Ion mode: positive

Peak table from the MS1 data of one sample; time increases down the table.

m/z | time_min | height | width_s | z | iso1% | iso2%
128.955 | 1.74 | 1.3e1 | 7 | - | - | -
245.009 | 1.74 | 9.1e0 | 5 | - | - | -
322.086 | 1.77 | 3.5e1 | 5 | - | - | -
127.044 | 1.77 | 1.4e1 | 6 | - | - | -
118.092 | 1.78 | 8.1e0 | 5 | - | - | -
121.067 | 1.79 | 2.1e1 | 5 | - | - | -
143.958 | 1.80 | 9.1e0 | 5 | - | - | -
696.091 | 1.81 | 4.4e1 | 3 | - | - | -
308.109 | 1.81 | 2.0e1 | 3 | - | - | -
385.092 | 1.82 | 4.4e1 | 3 | - | - | -
102.094 | 1.82 | 2.1e1 | 10 | - | - | -
169.017 | 1.83 | 2.4e1 | 3 | - | - | -
217.119 | 1.84 | 1.8e1 | 5 | - | - | -
416.017 | 1.85 | 2.2e1 | 3 | - | - | -
185.009 | 1.85 | 1.1e1 | 8 | - | - | -
104.113 | 1.87 | 1.2e1 | 5 | - | - | -
119.054 | 1.88 | 5.6e1 | 5 | - | - | -
289.979 | 1.88 | 3.6e1 | 5 | - | - | -
667.092 | 1.88 | 2.6e1 | 3 | - | - | -
594.161 | 1.88 | 1.5e1 | 5 | - | - | -
269.573 | 1.88 | 1.2e1 | 4 | - | - | -
292.149 | 1.88 | 8.1e0 | 3 | - | - | -
219.140 | 1.89 | 4.9e1 | 4 | - | - | -
290.988 | 1.89 | 2.1e1 | 3 | - | - | -
361.024 | 1.89 | 1.2e1 | 5 | - | - | -
143.966 | 1.89 | 9.1e0 | 3 | - | - | -
213.136 | 1.90 | 1.2e1 | 5 | - | - | -
118.086 | 1.90 | 8.1e0 | 2 | - | - | -
169.018 | 1.92 | 4.3e1 | 3 | - | - | -
170.048 | 1.92 | 3.4e1 | 3 | - | - | -
260.169 | 1.93 | 4.1e1 | 8 | - | - | -
130.969 | 1.93 | 1.8e1 | 4 | - | - | -
186.974 | 1.93 | 1.0e1 | 3 | - | - | -
128.958 | 1.94 | 1.5e1 | 7 | - | - | -
490.990 | 1.95 | 9.1e0 | 3 | - | - | -
778.309 | 1.96 | 1.4e1 | 2 | - | - | -
449.246 | 1.96 | 1.3e1 | 3 | - | - | -
411.013 | 1.98 | 1.6e1 | 2 | - | - | -
322.087 | 1.98 | 1.2e1 | 4 | - | - | -
247.136 | 2.00 | 3.2e1 | 8 | - | - | -
102.092 | 2.00 | 1.5e1 | 4 | - | - | -
175.126 | 2.00 | 1.1e1 | 3 | - | - | -
233.158 | 2.01 | 5.0e1 | 2 | - | - | -
158.971 | 2.01 | 2.8e1 | 4 | - | - | -
702.159 | 2.02 | 1.5e1 | 2 | - | - | -
111.024 | 2.02 | 9.1e0 | 3 | - | - | -
116.075 | 2.04 | 3.2e1 | 5 | - | - | -
258.153 | 2.05 | 3.8e1 | 3 | - | - | -
134.111 | 2.05 | 1.5e1 | 3 | - | - | -
114.973 | 2.07 | 9.1e0 | 6 | - | - | -
169.019 | 2.08 | 9.1e0 | 6 | - | - | -
130.974 | 2.09 | 1.9e1 | 3 | - | - | -
202.962 | 2.09 | 8.1e0 | 8 | - | - | -
322.095 | 2.10 | 1.1e1 | 4 | - | - | -
290.186 | 2.11 | 1.2e1 | 4 | - | - | -
139.966 | 2.12 | 8.1e0 | 6 | - | - | -
291.101 | 2.14 | 1.2e1 | 3 | - | - | -
349.090 | 2.14 | 1.0e1 | 5 | - | - | -
111.026 | 2.15 | 1.7e1 | 4 | - | - | -
338.073 | 2.17 | 1.1e1 | 4 | - | - | -
120.087 | 2.17 | 8.1e0 | 6 | - | - | -
155.006 | 2.19 | 2.8e1 | 8 | - | - | -
481.112 | 2.20 | 3.6e1 | 5 | - | - | -
203.089 | 2.20 | 3.1e1 | 2 | - | - | -
259.081 | 2.20 | 1.1e1 | 4 | - | - | -
201.020 | 2.21 | 8.1e0 | 4 | - | - | -
186.964 | 2.22 | 1.7e1 | 7 | - | - | -
120.080 | 2.22 | 8.3e0 | 9 | - | - | -
304.155 | 2.23 | 1.5e1 | 2 | - | - | -
220.033 | 2.24 | 1.0e1 | 4 | - | - | -
462.094 | 2.24 | 9.1e0 | 5 | - | - | -
177.112 | 2.27 | 2.6e1 | 3 | - | - | -
333.194 | 2.28 | 1.3e1 | 3 | - | - | -
181.069 | 2.29 | 2.2e1 | 3 | - | - | -
408.170 | 2.30 | 8.1e0 | 5 | - | - | -
109.034 | 2.32 | 1.3e1 | 5 | - | - | -
115.971 | 2.32 | 1.1e1 | 3 | - | - | -
147.081 | 2.32 | 9.1e0 | 5 | - | - | -
158.967 | 2.34 | 3.9e1 | 18 | - | - | -
284.151 | 2.34 | 1.6e1 | 4 | - | - | -
334.175 | 2.34 | 1.1e1 | 4 | - | - | -
128.957 | 2.36 | 3.0e1 | 20 | - | - | -
314.197 | 2.37 | 2.9e1 | 4 | - | - | -
158.969 | 2.38 | 4.8e1 | 5 | - | - | -
102.095 | 2.38 | 2.6e1 | 36 | - | - | -
155.007 | 2.38 | 2.6e1 | 6 | - | - | -
376.189 | 2.38 | 2.0e1 | 5 | - | - | -
317.188 | 2.38 | 1.4e1 | 4 | - | - | -
162.028 | 2.40 | 9.1e0 | 8 | - | - | -
113.969 | 2.43 | 5.3e1 | 28 | - | - | -
155.011 | 2.43 | 2.9e1 | 7 | - | - | -
305.130 | 2.43 | 2.8e1 | 3 | - | - | -
130.055 | 2.44 | 1.1e1 | 6 | - | - | -
187.066 | 2.45 | 2.5e1 | 3 | - | - | -
368.152 | 2.45 | 1.1e1 | 3 | - | - | -
130.974 | 2.46 | 2.4e1 | 6 | - | - | -
138.058 | 2.46 | 1.3e1 | 4 | - | - | -
155.007 | 2.48 | 2.3e1 | 4 | - | - | -
116.075 | 2.49 | 3.0e1 | 4 | - | - | -
114.969 | 2.49 | 1.1e1 | 6 | - | - | -
